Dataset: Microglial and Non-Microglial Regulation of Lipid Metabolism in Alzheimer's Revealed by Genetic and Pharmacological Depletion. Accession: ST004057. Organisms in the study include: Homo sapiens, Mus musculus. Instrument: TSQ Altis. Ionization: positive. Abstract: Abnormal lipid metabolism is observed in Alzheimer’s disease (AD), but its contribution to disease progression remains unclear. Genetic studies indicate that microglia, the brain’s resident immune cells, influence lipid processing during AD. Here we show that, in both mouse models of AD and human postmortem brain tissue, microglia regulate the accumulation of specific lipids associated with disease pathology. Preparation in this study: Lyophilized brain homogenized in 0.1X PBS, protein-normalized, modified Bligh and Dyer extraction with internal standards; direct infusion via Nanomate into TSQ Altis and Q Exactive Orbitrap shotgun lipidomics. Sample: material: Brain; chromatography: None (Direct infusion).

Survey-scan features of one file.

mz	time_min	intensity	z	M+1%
934.5	6.65	1.5e5	-	-
996.2	6.66	2.5e5	1	72
883.2	6.66	2.1e5	-	-
801.9	6.66	2.0e5	-	-
845.9	6.67	2.7e5	-	-
683.9	6.67	2.7e5	-	-
909.0	6.67	2.5e5	-	-
959.6	6.67	2.3e5	-	-
992.7	6.67	2.0e5	-	-
912.1	6.69	2.6e5	-	-
858.9	6.69	2.4e5	-	-
956.9	6.69	2.4e5	-	-
649.8	6.70	2.5e5	-	-
973.0	6.70	2.2e5	-	-
701.8	6.70	2.1e5	-	-
976.3	6.70	2.0e5	-	-
671.7	6.71	2.4e5	-	-
832.0	6.71	2.3e5	-	-
917.8	6.71	2.2e5	-	-
985.6	6.74	2.5e5	-	-
785.8	6.74	2.4e5	-	-
969.5	6.74	2.3e5	-	-
957.7	6.74	2.3e5	-	-
885.2	6.74	2.1e5	-	-
672.9	6.75	2.7e5	-	-
934.1	6.75	2.5e5	-	-
656.1	6.75	2.5e5	-	-
982.5	6.75	2.4e5	-	-
721.7	6.75	2.3e5	-	-
954.3	6.75	2.3e5	-	-
975.6	6.75	2.1e5	-	-
971.1	6.75	2.0e5	-	-
718.7	6.75	1.9e5	-	-
877.0	6.75	1.9e5	-	-
949.9	6.75	1.7e5	-	-
886.1	6.77	2.2e5	-	-
984.8	6.77	2.1e5	-	-
942.5	6.79	2.7e5	-	-
763.9	6.79	2.5e5	-	-
900.0	6.79	2.0e5	-	-
903.8	6.81	2.4e5	-	-
865.9	6.81	2.3e5	-	-
967.1	6.81	2.2e5	-	-
906.9	6.81	2.2e5	-	-
919.1	6.81	2.2e5	1	92
964.1	6.81	2.2e5	-	-
952.8	6.82	1.9e5	-	-
970.2	6.82	1.9e5	-	-
717.8	6.82	1.8e5	-	-
956.4	6.83	2.7e5	-	-
823.9	6.83	2.6e5	-	-
932.2	6.83	2.2e5	-	-
890.8	6.83	2.1e5	-	-
905.0	6.85	2.6e5	-	-
875.2	6.85	2.5e5	-	-
942.1	6.85	2.5e5	-	-
719.1	6.85	2.3e5	-	-
995.1	6.85	1.8e5	-	-
871.8	6.86	2.2e5	-	-
870.2	6.87	2.5e5	-	-
885.1	6.89	2.1e5	-	-
998.0	6.89	2.0e5	-	-
880.9	6.90	2.6e5	-	-
943.9	6.90	2.3e5	-	-
891.8	6.93	2.6e5	-	-
945.1	6.94	1.8e5	-	-
